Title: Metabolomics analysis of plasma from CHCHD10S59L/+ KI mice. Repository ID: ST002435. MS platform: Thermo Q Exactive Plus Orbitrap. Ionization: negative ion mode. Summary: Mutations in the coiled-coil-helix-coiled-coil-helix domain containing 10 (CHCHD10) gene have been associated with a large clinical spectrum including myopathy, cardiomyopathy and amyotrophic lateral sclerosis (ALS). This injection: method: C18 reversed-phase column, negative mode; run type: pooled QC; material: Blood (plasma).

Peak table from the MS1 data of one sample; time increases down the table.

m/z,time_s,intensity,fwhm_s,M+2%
185.948,69,1.9e5,4,-
117.918,69,4.2e5,8,-
126.904,69,3.5e5,4,-
418.963,69,3.2e5,5,-
86.022,69,2.0e5,4,-
153.997,69,1.8e5,2,-
360.999,69,4.7e5,6,-
416.962,69,3.5e5,4,-
291.477,69,3.2e5,2,-
111.008,69,3.0e5,4,-
219.014,69,3.0e5,5,-
553.164,69,2.9e5,5,-
133.923,69,2.9e5,4,-
412.964,69,2.3e5,2,-
393.013,69,1.1e6,3,-
300.006,69,8.4e5,19,-
161.045,69,7.9e5,12,-
259.950,69,4.1e5,5,-
161.008,69,4.0e5,5,-
148.043,70,2.9e5,3,-
171.077,70,2.8e5,8,-
168.980,70,2.7e5,2,-
99.007,70,2.4e5,4,-
72.992,70,3.6e5,5,-
94.980,70,3.2e5,7,-
131.009,70,2.5e5,5,-
145.097,70,2.3e5,5,-
586.181,70,3.4e5,3,-
87.924,70,1.6e5,2,-
88.039,71,7.2e5,3,-
243.063,71,3.2e5,2,-
179.019,71,2.5e5,4,-
740.117,71,2.5e5,3,-
291.223,71,3.8e5,4,-
262.077,71,1.7e5,2,-
239.077,71,9.6e5,5,-
478.081,71,5.7e5,5,-
632.092,71,4.0e5,5,-
86.023,71,3.8e5,5,-
113.023,71,3.1e5,5,-
78.971,71,2.5e5,9,-
157.061,71,1.8e5,3,-
209.030,71,7.0e5,8,-
111.019,71,5.1e5,6,-
116.034,71,4.8e5,7,-
138.970,72,4.6e5,5,-
291.477,72,3.6e5,3,-
233.030,72,3.0e5,6,-
180.981,72,2.9e5,3,-
103.002,72,4.6e5,4,-
163.024,72,3.7e5,5,-
86.023,72,3.0e5,3,-
386.034,72,9.9e5,9,-
393.011,72,8.1e5,2,-
290.944,72,5.6e5,7,-
221.030,72,2.9e5,5,-
207.014,72,2.7e5,6,-
373.009,72,2.6e5,2,-
88.039,72,8.8e5,4,-
89.045,73,5.0e5,2,-
100.925,73,2.7e5,3,-
632.093,73,4.3e5,2,-
646.087,73,2.7e5,2,-
157.097,73,6.8e5,15,-
393.014,74,9.6e5,11,-
186.045,74,6.3e5,6,-
101.023,74,4.3e5,11,-
291.731,74,3.0e5,8,-
143.081,74,5.3e5,7,-
58.004,74,3.1e5,9,-
96.959,74,1.1e6,9,-
635.094,74,4.8e5,8,-
204.950,74,3.2e5,4,-
104.927,75,7.7e5,11,-
86.022,75,4.0e5,2,-
244.968,75,3.5e5,4,-
445.581,75,4.7e5,4,-
687.002,75,3.6e5,4,-
60.595,75,3.7e5,4,-
173.056,75,3.4e5,2,-
59.012,76,3.5e5,7,-
59.011,76,3.2e5,17,-
72.896,76,2.7e5,15,-
203.103,76,8.8e5,9,-
644.089,76,7.5e5,15,-
187.072,76,6.6e5,10,-
290.691,76,4.7e5,12,-
579.084,76,4.4e5,12,-
418.964,76,3.9e5,5,-
190.035,76,3.5e5,11,-
71.012,76,6.4e5,5,-
88.987,76,6.1e5,19,-
114.054,76,2.3e5,4,-
627.092,77,8.3e5,13,-
88.039,77,7.4e5,3,-
86.023,77,5.1e5,2,-
285.074,77,3.9e5,6,-
586.182,77,3.9e5,6,-
248.097,77,5.9e5,12,-
291.475,77,3.7e5,9,-
88.039,78,8.5e5,1,-
459.067,78,5.5e5,11,-
78.958,78,2.2e5,1,-
137.891,78,3.6e5,9,-
61.987,79,3.5e5,4,-
266.946,79,2.7e5,3,-
117.018,79,2.5e5,6,-
226.976,79,3.1e5,11,-
393.008,79,7.2e5,4,-
291.731,79,2.7e5,5,-
740.222,80,3.5e5,1,-
58.003,80,3.0e5,16,-
58.004,80,2.6e5,6,-
174.040,80,1.0e6,5,-
290.943,80,4.4e5,3,-
72.992,80,3.5e5,5,-
111.019,80,3.7e5,4,-
87.031,80,2.4e5,3,-
628.093,81,3.3e5,9,-
290.955,81,1.1e6,6,-
273.065,81,2.8e5,5,-
412.965,81,2.7e5,2,-
133.922,81,2.7e5,4,-
98.948,82,3.9e5,5,-
416.963,82,2.8e5,7,-
233.030,82,3.0e5,5,-
86.023,82,3.0e5,4,-
105.018,82,2.0e5,3,-
315.042,82,1.1e6,10,-
88.039,82,6.4e5,2,-
100.925,82,1.9e5,2,-
632.092,83,5.1e5,9,-
646.090,83,4.9e5,12,-
132.899,83,4.7e5,2,-
674.042,83,3.9e5,4,-
186.113,83,3.5e5,1,-
608.092,83,3.1e5,6,-
219.014,83,3.1e5,4,-
691.003,83,3.0e5,3,-
117.918,83,4.1e5,10,-
642.093,83,3.0e5,4,-
133.922,83,1.6e5,3,-
659.072,83,1.9e5,7,-
343.825,84,2.1e5,2,-
67.274,84,1.6e5,9,-
112.011,84,5.9e5,3,-
88.039,84,5.9e5,3,-
78.958,84,2.5e5,43,-
113.023,84,2.3e5,9,-
291.213,85,5.6e5,6,-
662.100,85,3.2e5,9,-
412.965,85,2.3e5,4,-
105.018,85,1.7e5,6,-
273.066,85,3.2e5,2,-
607.133,85,2.4e5,6,-
345.964,85,6.1e5,6,-
373.009,85,3.5e5,13,-
145.050,85,2.8e5,3,-
691.003,85,2.8e5,7,-
135.030,85,2.5e5,2,-
661.097,86,1.1e6,10,-
85.028,86,4.4e5,5,-
58.302,86,2.3e5,7,-
93.381,86,1.6e5,5,-
483.111,86,5.8e5,4,-
687.003,86,4.6e5,11,-
393.013,86,4.6e5,5,-
217.016,86,2.9e5,5,-
101.023,86,5.8e5,3,-
129.018,87,8.9e5,7,-
647.085,87,7.0e5,10,-
184.954,87,8.1e5,8,-
351.998,87,7.8e5,26,-
691.059,87,4.8e5,5,-
406.993,87,2.2e5,4,-
348.007,87,2.2e5,12,-
697.002,87,1.6e5,2,-
112.011,87,6.2e5,3,-
505.093,87,2.8e5,6,-
478.017,87,2.0e5,5,-
447.959,87,4.7e5,5,-
351.057,87,4.3e5,3,-
314.070,87,2.1e5,8,-
191.088,87,2.0e5,6,-
145.097,87,1.6e5,5,-
290.956,88,2.3e5,4,-
88.039,88,1.9e5,4,-
538.084,88,1.8e5,3,-
289.937,88,3.9e5,8,-
347.060,88,3.8e5,6,-
648.088,88,3.2e5,6,-
379.972,88,1.8e5,4,-
344.163,88,1.6e5,6,-
273.065,88,1.6e5,3,-
692.006,88,2.6e5,8,-
78.971,88,1.9e5,16,-
307.079,88,1.6e5,6,-
348.999,89,6.6e5,20,-
333.004,89,2.7e5,16,-
145.036,89,2.1e5,3,-
99.924,90,8.5e5,7,-
393.014,90,2.6e5,3,-
329.040,90,6.9e5,14,-
649.085,90,5.4e5,8,-
699.997,90,3.5e5,6,-
458.109,90,6.0e5,5,-
175.072,90,6.0e5,29,-
443.921,90,5.9e5,17,-
118.926,90,5.5e5,11,-
630.992,90,2.3e5,18,-
216.070,91,4.0e5,14,-
100.932,91,1.6e5,4,-
698.000,91,5.2e5,6,-
497.920,91,1.7e5,5,-
113.925,92,5.0e5,6,-
157.061,92,3.4e5,9,-
231.062,92,2.2e5,12,-
401.954,92,1.9e5,8,-
118.932,92,1.8e5,8,-
329.030,92,3.7e5,9,-
701.996,92,2.2e5,5,-
279.908,92,2.1e5,8,-
61.987,92,3.1e5,28,-
157.900,93,8.0e5,8,-
116.034,93,4.8e5,8,-
358.994,93,1.7e5,4,-
114.933,93,8.4e5,11,-
357.996,93,3.9e5,7,-
374.979,93,2.4e5,4,-
216.853,93,2.3e5,9,-
321.967,93,1.9e5,19,-
310.097,93,3.2e5,5,-
444.923,93,1.7e5,6,-
99.924,93,7.3e5,2,-
193.839,93,4.8e5,6,-
191.842,93,3.9e5,6,-
200.949,93,2.4e5,6,-
411.983,93,2.0e5,9,-
244.940,94,3.8e5,6,-
255.060,94,1.9e5,13,-
195.836,94,1.8e5,5,-
247.057,94,1.6e5,19,-
174.828,95,3.6e5,8,-
288.121,95,2.4e5,4,-
101.023,95,1.1e6,12,-
172.829,95,9.7e5,226,-
381.006,95,2.4e5,19,-
714.009,95,2.0e5,11,-
283.995,95,1.9e5,29,-
71.012,95,4.0e5,6,-
157.061,95,3.6e5,15,-
354.013,95,2.6e5,19,-
269.880,95,1.6e5,5,-
460.923,96,7.2e5,9,-
99.924,96,6.5e5,3,-
351.016,96,2.1e5,14,-
176.825,96,1.7e5,5,-
229.046,96,8.2e5,7,-
199.072,96,2.2e5,5,-
133.050,96,1.7e5,9,-
352.014,97,2.0e5,16,-
458.928,97,1.7e5,4,-
114.933,97,8.1e5,32,-
132.922,97,2.0e5,8,-
371.001,97,6.3e5,24,-
118.926,97,4.7e5,8,-
272.958,97,3.8e5,4,-
331.995,97,3.6e5,30,-
213.889,97,1.8e5,3,-
292.871,97,4.8e5,3,-
323.029,98,4.2e5,10,-
130.050,98,1.9e5,4,-
250.952,98,2.1e5,4,-
220.003,98,1.9e5,10,-
196.022,98,1.6e5,3,-
367.011,98,9.6e5,27,-
196.028,98,2.3e5,9,-
219.077,98,2.0e5,3,-
130.086,98,6.1e5,5,-
286.993,98,2.4e5,29,-
358.047,98,2.2e5,4,-
99.007,99,7.9e5,2,-
331.072,99,3.4e5,5,-
298.974,99,3.0e5,4,-
152.029,99,2.9e5,3,-
227.960,99,1.1e6,5,-
217.944,99,2.5e5,3,-
275.010,99,3.7e5,7,-
432.120,99,2.8e5,3,-
155.865,99,2.8e5,7,-
273.002,99,2.6e5,3,-
268.044,99,2.4e5,4,-
430.068,99,1.7e5,3,-
257.028,99,7.4e5,3,-
484.004,99,2.3e5,5,-
323.934,99,1.6e5,5,-
304.034,99,1.6e5,4,-
99.007,100,1.0e6,3,-
347.031,100,4.2e5,4,-
337.003,100,2.4e5,3,-
404.016,100,1.8e5,3,-
251.913,100,5.1e5,6,-
301.026,100,3.2e5,4,-
210.019,100,2.3e5,10,-
253.910,100,1.7e5,5,-
257.947,100,1.6e5,4,-
200.971,101,2.6e5,6,-
235.919,101,2.6e5,4,-
368.009,101,9.1e5,27,-
233.947,101,5.8e5,7,-
153.868,101,3.9e5,8,-
287.867,101,2.0e5,5,-
236.969,101,1.9e5,4,-
243.881,101,6.8e5,6,-
256.105,101,2.4e5,3,-
124.006,101,1.9e5,11,-
267.899,102,2.7e5,5,-
259.963,102,2.6e5,6,-
281.855,102,5.1e5,7,-
68.994,102,7.0e5,26,-
160.061,102,2.7e5,5,-
356.007,103,3.0e5,17,-
185.056,103,3.8e5,6,-
118.926,103,3.8e5,3,-
175.024,103,1.8e5,10,-
99.924,104,5.2e5,3,-
201.802,104,4.8e5,20,-
193.815,104,2.6e5,13,-
255.822,105,6.6e5,71,-
257.819,105,6.6e5,71,-
122.893,105,5.5e5,13,-
460.923,106,5.7e5,13,-
215.886,106,2.8e5,11,-
235.072,106,2.2e5,4,-
162.838,106,3.0e5,37,-
295.005,106,1.8e5,26,-
178.017,106,5.6e5,9,-
215.868,106,3.8e5,10,-
124.890,107,1.9e5,12,-
188.056,107,9.6e5,5,-
307.178,107,1.9e5,3,-
209.833,107,3.5e5,11,-
99.924,108,4.9e5,3,-
290.089,108,3.9e5,9,-
160.841,108,3.4e5,16,-
356.112,108,2.7e5,5,-
161.849,108,2.5e5,10,-
143.034,108,2.1e5,24,-
157.862,108,4.8e5,11,-
227.894,108,2.5e5,12,-
125.872,108,2.1e5,10,-
90.932,108,2.1e5,88,-
207.836,109,1.1e6,11,-
118.926,109,3.7e5,3,-
217.865,109,2.9e5,10,-
225.897,109,6.8e5,13,-
159.859,109,2.9e5,11,-
259.816,109,2.5e5,62,-
261.851,109,3.5e5,13,-
197.902,109,3.4e5,12,-
362.051,109,5.4e5,8,-
163.846,110,2.3e5,11,-
147.029,110,2.7e5,2,-
219.845,111,1.9e5,14,-
99.924,111,5.0e5,2,-
118.926,111,3.9e5,3,-
147.029,111,2.7e5,5,-
342.120,111,4.2e5,6,-
162.893,111,2.3e5,285,-
200.056,111,1.6e5,4,-
279.039,112,1.1e6,5,32
387.985,112,4.5e5,4,-
403.904,112,3.5e5,4,-
405.901,112,3.1e5,4,-
367.927,112,2.4e5,5,-
333.095,112,2.1e5,4,-
341.030,113,3.6e5,4,-
110.024,113,1.9e5,5,-
369.924,113,1.7e5,4,-
393.941,113,1.6e5,5,-
118.926,114,4.0e5,1,-
383.957,114,1.7e5,47,-
347.110,114,2.3e5,3,-
224.023,115,4.0e5,9,-
364.890,115,2.3e5,5,-
248.966,115,1.9e5,5,-
232.998,115,3.3e5,5,-
263.882,115,2.1e5,5,-
171.027,116,4.2e5,5,-
558.065,116,2.3e5,14,-
259.999,116,1.1e6,3,-
237.934,116,9.5e5,5,38
245.983,116,3.2e5,5,-
265.879,116,1.8e5,5,-
68.994,116,7.3e5,13,-
59.012,116,3.7e5,4,-
202.965,116,2.4e5,5,-
225.909,116,2.4e5,5,-
245.967,116,2.2e5,5,-
273.888,116,2.1e5,4,-
